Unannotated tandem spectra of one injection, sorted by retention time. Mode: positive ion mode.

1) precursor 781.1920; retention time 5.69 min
m/z (Th) | Abundance %
----- | -----
91.0565 | 3
190.9060 | 1
225.0244 | 1
225.0579 | 2
226.0452 | 1
227.0471 | 2
229.0402 | 1
250.0317 | 1
285.0074 | 2
286.0082 | 1
286.9796 | 1
287.0106 | 3
297.0840 | 1
299.0662 | 2
300.0597 | 1
301.0637 | 4
302.0641 | 2
356.0639 | 2
357.0654 | 3
358.0735 | 2
371.1069 | 2
374.0912 | 1
431.0783 | 2
432.0915 | 2
445.1288 | 2
517.0325 | 1
750.3294 | 1
781.1892 | 100

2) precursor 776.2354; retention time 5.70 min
m/z (Th) | Abundance %
----- | -----
73.0452 | 25
91.0577 | 26
149.0455 | 13
167.0537 | 31
223.0608 | 21
225.0443 | 71
226.0418 | 10
227.0417 | 9
268.0045 | 8
268.9837 | 11
281.0548 | 19
285.0082 | 52
286.0135 | 13
297.0819 | 11
299.0619 | 100
300.0660 | 11
301.0591 | 11
303.0227 | 8
355.0713 | 93
356.0706 | 21
357.0695 | 13
359.0285 | 33
360.0282 | 7
371.1006 | 63
415.0342 | 7
429.0927 | 21
445.1177 | 16
503.1069 | 9

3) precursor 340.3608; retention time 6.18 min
m/z (Th) | Abundance %
----- | -----
83.0818 | 6
98.0983 | 4
109.1024 | 4
134.9955 | 5
155.0302 | 2
200.0831 | 4
200.1983 | 4
214.9957 | 3
257.1008 | 4
299.9076 | 4
322.0048 | 2
322.3526 | 11
323.2129 | 2
340.3590 | 100

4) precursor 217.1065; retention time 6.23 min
m/z (Th) | Abundance %
----- | -----
79.0198 | 8
80.9461 | 11
82.9453 | 8
94.8986 | 9
116.9726 | 8
119.0642 | 11
194.9262 | 5
217.1091 | 100

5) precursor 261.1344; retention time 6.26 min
m/z (Th) | Abundance %
----- | -----
92.9504 | 3
104.9073 | 3
107.0486 | 7
107.9540 | 5
109.0371 | 3
110.9593 | 2
116.9746 | 11
133.9843 | 2
142.9462 | 2
154.9434 | 4
154.9618 | 4
161.1009 | 3
164.9438 | 4
166.9533 | 5
170.9970 | 15
175.9967 | 3
176.0540 | 3
180.9961 | 3
189.0058 | 4
189.0945 | 2
190.9955 | 4
192.9796 | 3
210.8867 | 9
219.9903 | 2
226.1267 | 7
238.8799 | 4
244.8738 | 6
261.1310 | 100

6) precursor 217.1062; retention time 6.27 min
m/z (Th) | Abundance %
----- | -----
76.9306 | 8
80.9474 | 11
94.8994 | 6
112.9114 | 8
116.9725 | 14
118.9672 | 7
126.9675 | 9
141.0684 | 10
175.0083 | 7
217.1057 | 100

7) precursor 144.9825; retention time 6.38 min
m/z (Th) | Abundance %
----- | -----
98.9485 | 14
118.9658 | 5
121.9657 | 100
131.9421 | 8
131.9629 | 29

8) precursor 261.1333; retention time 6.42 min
m/z (Th) | Abundance %
----- | -----
74.9368 | 2
79.0218 | 3
114.9607 | 2
115.9657 | 12
133.0645 | 3
133.9681 | 4
137.9671 | 5
146.0733 | 3
147.0763 | 3
152.9513 | 3
154.9469 | 3
154.9611 | 4
155.0588 | 2
156.9613 | 4
161.0912 | 2
166.9616 | 2
170.9931 | 9
172.9896 | 6
179.1105 | 2
192.9617 | 2
194.0124 | 6
220.1688 | 3
220.9831 | 3
228.8928 | 3
230.8741 | 3
238.0012 | 2
239.0040 | 3
261.1315 | 100

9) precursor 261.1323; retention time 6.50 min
m/z (Th) | Abundance %
----- | -----
74.9340 | 3
81.0421 | 4
92.9486 | 9
105.0354 | 8
109.1030 | 5
110.9626 | 4
122.9387 | 3
134.0977 | 4
145.0660 | 10
151.1069 | 4
152.9904 | 8
162.9438 | 3
164.9451 | 7
170.9957 | 14
172.9571 | 4
175.1118 | 3
176.0035 | 4
182.9431 | 4
188.9943 | 4
189.1035 | 4
190.9810 | 4
194.0090 | 7
203.0545 | 4
238.0024 | 4
238.8797 | 4
245.1517 | 4
246.9066 | 5
261.1307 | 100

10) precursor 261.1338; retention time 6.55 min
m/z (Th) | Abundance %
----- | -----
74.9366 | 3
90.9577 | 3
93.0681 | 6
107.0623 | 4
115.0529 | 4
118.0649 | 5
124.9341 | 3
128.0657 | 6
130.8747 | 3
131.0501 | 6
154.9462 | 7
156.9618 | 4
161.0973 | 5
162.9466 | 3
170.9982 | 21
171.9942 | 4
172.9607 | 9
190.9859 | 4
193.9875 | 3
196.9998 | 3
202.0530 | 4
203.0094 | 4
204.0080 | 4
210.8827 | 6
228.9008 | 10
233.9016 | 6
238.8320 | 3
261.1312 | 100

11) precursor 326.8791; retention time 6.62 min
m/z (Th) | Abundance %
----- | -----
90.9752 | 100
119.0849 | 12
132.9660 | 9
141.9232 | 17
192.8602 | 5
213.8788 | 8
235.8936 | 10
251.9104 | 11
263.8991 | 11
274.8834 | 6
279.9080 | 12

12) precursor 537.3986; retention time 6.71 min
m/z (Th) | Abundance %
----- | -----
80.9453 | 1
107.0880 | 1
135.0025 | 3
147.0128 | 2
207.0106 | 2
216.9262 | 1
239.9467 | 2
243.1340 | 1
244.1457 | 1
263.1277 | 2
281.2780 | 3
282.2820 | 14
283.2820 | 3
286.8528 | 1
299.3081 | 2
300.3095 | 1
302.1322 | 1
311.8264 | 1
314.8055 | 1
364.9405 | 1
365.7829 | 1
366.1652 | 1
414.9455 | 1
426.8013 | 1
469.0018 | 1
497.2912 | 1
515.4526 | 1
537.3989 | 100

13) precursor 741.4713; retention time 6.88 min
m/z (Th) | Abundance %
----- | -----
147.1168 | 4
307.1097 | 5
327.0775 | 16
328.0863 | 3
383.1394 | 34
384.1413 | 6
439.2036 | 45
440.2052 | 13
495.2674 | 77
496.2694 | 26
551.3321 | 45
552.3332 | 14
607.3939 | 60
608.3982 | 16
609.4064 | 3
663.4562 | 100
664.4620 | 34
665.4597 | 9
685.4417 | 9

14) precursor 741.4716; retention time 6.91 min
m/z (Th) | Abundance %
----- | -----
90.9741 | 5
251.0473 | 8
308.1227 | 3
327.0757 | 17
383.1398 | 42
384.1464 | 4
439.2057 | 51
440.2037 | 12
443.6976 | 3
495.2692 | 83
496.2719 | 22
497.2706 | 5
551.2377 | 3
551.3312 | 50
552.3373 | 12
607.3950 | 52
608.3955 | 17
609.4047 | 4
663.4574 | 100
664.4030 | 4
664.4581 | 28
665.4574 | 3
685.4427 | 5

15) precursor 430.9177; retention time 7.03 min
m/z (Th) | Abundance %
----- | -----
90.9753 | 31
110.9141 | 6
119.0885 | 3
135.0022 | 5
135.0847 | 7
143.0021 | 10
158.9671 | 76
159.9636 | 9
180.1337 | 5
185.0431 | 5
189.0941 | 5
226.9511 | 100
244.0815 | 4
244.9628 | 4
293.1786 | 9
295.1003 | 5
295.1327 | 10
299.9858 | 6
313.1002 | 7
347.1779 | 4
371.1717 | 5
372.2391 | 4

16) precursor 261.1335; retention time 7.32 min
m/z (Th) | Abundance %
----- | -----
107.0865 | 2
117.0732 | 4
120.0626 | 4
128.0603 | 5
129.0681 | 2
130.0655 | 2
137.9270 | 3
151.1137 | 5
152.9562 | 4
152.9846 | 2
170.9582 | 1
171.0008 | 13
177.0059 | 2
180.9887 | 5
189.0746 | 2
192.8722 | 2
194.0152 | 2
204.0971 | 3
220.8667 | 3
228.8984 | 2
230.8704 | 2
237.9993 | 2
245.1605 | 2
251.9068 | 3
261.1315 | 100

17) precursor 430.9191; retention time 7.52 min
m/z (Th) | Abundance %
----- | -----
83.0457 | 6
90.9548 | 4
90.9772 | 66
91.9823 | 5
121.9542 | 3
150.9963 | 6
158.9653 | 95
159.9659 | 4
182.9607 | 4
207.0206 | 4
226.9516 | 100
227.9828 | 3
235.0233 | 3
275.9135 | 4
295.0917 | 5
295.1522 | 4
296.9949 | 4
312.8582 | 4
363.0062 | 4
365.0090 | 3
390.9895 | 3

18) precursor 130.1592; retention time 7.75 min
m/z (Th) | Abundance %
----- | -----
104.0469 | 13
130.1615 | 100

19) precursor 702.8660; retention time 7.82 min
m/z (Th) | Abundance %
----- | -----
90.9761 | 59
158.9653 | 73
226.9522 | 100
294.9402 | 10
362.9262 | 36
430.9148 | 25

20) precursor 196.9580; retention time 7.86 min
m/z (Th) | Abundance %
----- | -----
72.9380 | 8
78.9313 | 8
79.0191 | 17
90.9477 | 7
104.9549 | 6
109.9641 | 7
111.9864 | 5
117.9393 | 7
119.9575 | 8
120.9403 | 8
120.9748 | 5
126.9334 | 7
126.9758 | 6
131.9686 | 6
132.9552 | 6
134.9578 | 100
136.9528 | 8
141.9388 | 8
141.9568 | 6
145.9858 | 5
147.9727 | 5
150.9529 | 18
152.9677 | 6
155.9774 | 10
160.0724 | 7
178.9525 | 5
183.9989 | 6
186.9414 | 6

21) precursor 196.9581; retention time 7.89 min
m/z (Th) | Abundance %
----- | -----
71.9227 | 10
74.9325 | 7
79.0211 | 9
80.0242 | 17
90.9478 | 24
94.9428 | 11
113.9323 | 8
114.9344 | 14
117.9453 | 14
122.9214 | 8
122.9778 | 16
132.9525 | 8
134.9584 | 100
137.0137 | 8
137.9434 | 14
137.9691 | 12
138.9546 | 18
141.9542 | 8
150.9526 | 44
152.9690 | 22
154.9478 | 13
156.9477 | 13
167.9725 | 11
168.9894 | 8
170.9671 | 15
173.0671 | 14
178.9476 | 20
188.9460 | 12

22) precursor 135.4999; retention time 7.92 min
m/z (Th) | Abundance %
----- | -----
70.9450 | 11
71.9274 | 7
72.9346 | 39
74.9511 | 7
77.9875 | 37
78.9899 | 5
81.9943 | 18
86.0027 | 24
86.9911 | 53
87.9244 | 14
89.9482 | 11
90.9474 | 100
94.9405 | 16
95.0122 | 71
95.0621 | 7
95.9667 | 10
95.9980 | 75
99.9449 | 20
100.9418 | 17
102.9509 | 12
104.0153 | 96
106.9788 | 10
107.9617 | 8
108.0125 | 31
108.9587 | 31
116.9100 | 16
117.9743 | 12
125.9606 | 10

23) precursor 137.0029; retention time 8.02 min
m/z (Th) | Abundance %
----- | -----
77.9875 | 21
86.0032 | 27
86.9920 | 73
87.9297 | 8
87.9990 | 6
95.0087 | 100
95.9985 | 61
97.0017 | 8
99.0061 | 5
102.9510 | 6
104.0136 | 44
108.0074 | 4
116.0050 | 10
120.9638 | 4

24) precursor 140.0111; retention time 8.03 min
m/z (Th) | Abundance %
----- | -----
76.9642 | 6
78.9956 | 18
80.9935 | 26
88.9910 | 7
89.0059 | 7
90.9849 | 14
97.0085 | 86
97.9876 | 8
99.0027 | 100
101.9942 | 11
108.9680 | 7
110.0104 | 14
115.0067 | 7
119.0161 | 6
120.0235 | 14
120.9897 | 5
122.8689 | 6
124.9640 | 55
125.9724 | 10
126.9807 | 5
127.9526 | 5

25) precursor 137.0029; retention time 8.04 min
m/z (Th) | Abundance %
----- | -----
76.9952 | 6
77.9870 | 37
78.9919 | 5
86.0035 | 46
86.9923 | 72
87.9958 | 11
89.9885 | 3
95.0090 | 100
95.9988 | 75
97.0049 | 9
104.0152 | 46
107.0002 | 7
109.9878 | 4
116.0068 | 25
120.9618 | 4
125.0101 | 10

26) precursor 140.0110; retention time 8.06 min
m/z (Th) | Abundance %
----- | -----
76.9609 | 20
77.9881 | 7
78.9582 | 17
78.9942 | 54
80.9900 | 25
82.9944 | 8
88.0171 | 9
88.9759 | 8
90.9838 | 19
95.9954 | 10
97.0074 | 99
98.0068 | 15
99.0015 | 100
108.9707 | 18
109.9571 | 6
109.9780 | 8
110.0100 | 20
110.9496 | 11
110.9866 | 10
115.0070 | 10
117.0172 | 10
119.0154 | 11
122.9993 | 8
123.9762 | 10
124.9653 | 50
125.0052 | 10
125.9685 | 8
134.9606 | 6

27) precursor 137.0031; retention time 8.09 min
m/z (Th) | Abundance %
----- | -----
76.9979 | 14
77.9867 | 30
86.0032 | 32
86.9931 | 83
87.9269 | 7
87.9993 | 7
95.0092 | 100
95.9990 | 98
97.0040 | 9
104.0145 | 73
105.0126 | 4
108.9984 | 4
116.0067 | 19
125.0099 | 5

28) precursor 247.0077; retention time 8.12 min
m/z (Th) | Abundance %
----- | -----
88.9951 | 3
90.9028 | 14
97.0076 | 4
99.0046 | 9
108.9139 | 5
109.9771 | 12
123.9920 | 3
125.0030 | 19
125.9739 | 8
127.9899 | 5
140.9980 | 22
143.0121 | 49
143.9850 | 35
149.9425 | 3
153.8954 | 15
157.0134 | 4
159.0076 | 100
168.9178 | 12
168.9920 | 31
169.9921 | 4
171.9043 | 28
185.0061 | 4
186.9286 | 53
187.0028 | 69
189.9149 | 11
204.9382 | 3

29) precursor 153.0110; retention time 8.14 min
m/z (Th) | Abundance %
----- | -----
72.9357 | 21
78.9964 | 40
79.0207 | 28
87.9054 | 11
88.9901 | 8
90.9475 | 41
97.0076 | 100
100.9441 | 11
101.0126 | 8
104.9943 | 18
106.9750 | 6
108.9582 | 20
109.0128 | 17
110.0193 | 18
117.9181 | 6
118.0153 | 11
120.9413 | 7
122.9711 | 5
123.0082 | 9
123.9749 | 4
126.9984 | 6
134.9209 | 3
135.9299 | 10
138.9507 | 10
140.9799 | 37
141.0163 | 24
141.9889 | 13
150.9545 | 17

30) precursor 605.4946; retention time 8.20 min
m/z (Th) | Abundance %
----- | -----
95.0102 | 4
137.9266 | 15
150.9561 | 6
152.9480 | 79
154.9462 | 10
155.9346 | 24
168.9636 | 15
170.9580 | 88
171.9605 | 9
172.9527 | 4
173.9436 | 11
188.9690 | 12
190.9670 | 6
247.9349 | 5
250.9079 | 10
256.9786 | 5
453.9403 | 5
536.4849 | 13
536.9813 | 4
543.9625 | 4
544.4814 | 5
545.4881 | 100
545.9870 | 26
546.4903 | 14
565.9684 | 11
566.4847 | 6
575.4857 | 13
575.9942 | 7

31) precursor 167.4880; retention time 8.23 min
m/z (Th) | Abundance %
----- | -----
70.9500 | 8
72.9349 | 20
79.0217 | 21
90.9485 | 39
91.9850 | 13
97.0074 | 8
99.0116 | 9
100.0019 | 69
100.9910 | 10
101.0098 | 13
101.9990 | 57
108.0176 | 21
109.0061 | 32
111.0022 | 11
114.9902 | 10
116.9098 | 12
119.9342 | 8
120.9829 | 14
123.9934 | 14
134.9214 | 51
134.9575 | 100
138.0205 | 29
138.9929 | 16
144.9878 | 10
150.9534 | 34
152.9316 | 19
152.9677 | 82
155.9574 | 9

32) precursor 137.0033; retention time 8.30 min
m/z (Th) | Abundance %
----- | -----
77.9901 | 8
78.1090 | 6
79.0191 | 7
86.0029 | 27
86.9934 | 62
90.9376 | 8
92.0034 | 11
95.0091 | 88
95.9981 | 31
97.0042 | 17
99.0029 | 4
100.9366 | 5
102.9511 | 13
104.0142 | 100
105.0078 | 14
107.0014 | 9
108.0049 | 6
114.8384 | 10
116.0059 | 41
116.1416 | 4
118.0023 | 6
119.9168 | 7
125.0109 | 12

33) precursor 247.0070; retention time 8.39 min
m/z (Th) | Abundance %
----- | -----
90.9039 | 9
97.0101 | 4
108.9154 | 6
125.0011 | 23
125.9736 | 7
140.9937 | 15
142.9739 | 4
143.0115 | 33
143.9836 | 32
153.8939 | 25
159.0077 | 100
166.9972 | 6
168.9177 | 19
168.9916 | 22
171.9060 | 37
171.9883 | 7
186.9286 | 35
187.0023 | 71
189.9146 | 16
203.1523 | 4

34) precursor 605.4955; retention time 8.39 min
m/z (Th) | Abundance %
----- | -----
137.9236 | 11
150.9535 | 9
152.9475 | 53
154.9492 | 5
155.9328 | 12
168.9610 | 12
170.9589 | 100
172.9594 | 7
173.9467 | 8
188.9680 | 19
206.9644 | 5
208.9670 | 4
245.9359 | 5
247.9330 | 14
299.9408 | 4
321.9264 | 6
453.9475 | 5
489.4801 | 8
527.4747 | 5
536.4846 | 10
544.4865 | 6
545.4880 | 94
545.9940 | 20
546.4913 | 16
565.9846 | 5
566.4886 | 7
574.5082 | 4
575.4878 | 14

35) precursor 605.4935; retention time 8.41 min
m/z (Th) | Abundance %
----- | -----
95.0116 | 6
124.9871 | 4
137.9233 | 11
150.9504 | 8
152.9486 | 49
154.9456 | 6
155.9345 | 24
168.9642 | 7
170.9588 | 100
171.9629 | 6
172.9524 | 8
173.9474 | 11
188.9663 | 17
245.9377 | 7
247.9358 | 11
248.9182 | 4
256.9650 | 5
339.9431 | 6
489.4859 | 5
545.4882 | 51
545.9876 | 14
546.5013 | 4
565.9670 | 5
566.4913 | 9
566.9470 | 5
575.4901 | 14
575.9977 | 8
576.4922 | 7

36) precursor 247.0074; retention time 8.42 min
m/z (Th) | Abundance %
----- | -----
78.9981 | 3
81.0701 | 3
90.9034 | 16
97.0078 | 7
108.9154 | 6
118.9980 | 3
124.9712 | 4
125.0013 | 29
125.9734 | 10
126.9273 | 5
140.9966 | 32
142.0041 | 3
143.0140 | 62
143.9837 | 37
153.8966 | 15
157.0147 | 7
158.9620 | 3
159.0076 | 100
160.0110 | 3
168.9181 | 20
168.9922 | 34
171.9059 | 18
173.9014 | 4
186.9300 | 27
187.0030 | 97
189.9151 | 12
194.9889 | 3

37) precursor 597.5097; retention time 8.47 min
m/z (Th) | Abundance %
----- | -----
105.0368 | 5
152.9496 | 4
154.9858 | 4
170.9597 | 5
172.9965 | 5
185.9467 | 4
321.9261 | 4
341.9340 | 8
364.9720 | 5
366.8978 | 4
451.4991 | 5
472.4951 | 7
498.4899 | 4
507.5030 | 12
517.0082 | 3
519.4890 | 37
519.7104 | 4
519.7484 | 4
519.9913 | 9
520.2104 | 4
528.2910 | 4
528.4993 | 100
529.0026 | 25
538.0065 | 4
545.4940 | 4
545.9494 | 6
565.9598 | 6
575.4976 | 5

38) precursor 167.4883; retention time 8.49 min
m/z (Th) | Abundance %
----- | -----
79.0135 | 13
88.9976 | 18
90.9491 | 39
91.9854 | 13
92.9937 | 14
95.0091 | 37
97.0073 | 44
100.0007 | 100
100.9898 | 15
101.0045 | 13
101.9984 | 78
108.0161 | 57
108.9566 | 22
109.0090 | 47
110.0009 | 14
111.0037 | 55
114.9873 | 13
116.9112 | 21
120.9417 | 15
120.9804 | 17
134.9222 | 52
134.9565 | 57
137.0114 | 11
138.0022 | 12
138.9895 | 14
150.9517 | 12
151.9978 | 17
152.9677 | 37

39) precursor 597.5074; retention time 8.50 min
m/z (Th) | Abundance %
----- | -----
95.0118 | 11
136.9779 | 9
152.9505 | 6
154.9862 | 13
173.0000 | 10
236.9682 | 5
247.9332 | 6
250.9085 | 6
339.9092 | 6
349.9905 | 7
389.8674 | 6
395.4787 | 15
456.8483 | 5
480.4950 | 6
498.4982 | 18
498.7497 | 7
502.9530 | 7
507.4965 | 6
519.4963 | 36
519.9904 | 22
520.4849 | 11
528.4962 | 100
529.0018 | 40
529.4828 | 9
537.5093 | 21
538.0063 | 6
545.9592 | 12
565.9594 | 25

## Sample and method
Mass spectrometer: Maxis II HD Bruker q-TOF
Preparation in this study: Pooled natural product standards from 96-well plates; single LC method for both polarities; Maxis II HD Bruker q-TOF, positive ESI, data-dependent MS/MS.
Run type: standard
Data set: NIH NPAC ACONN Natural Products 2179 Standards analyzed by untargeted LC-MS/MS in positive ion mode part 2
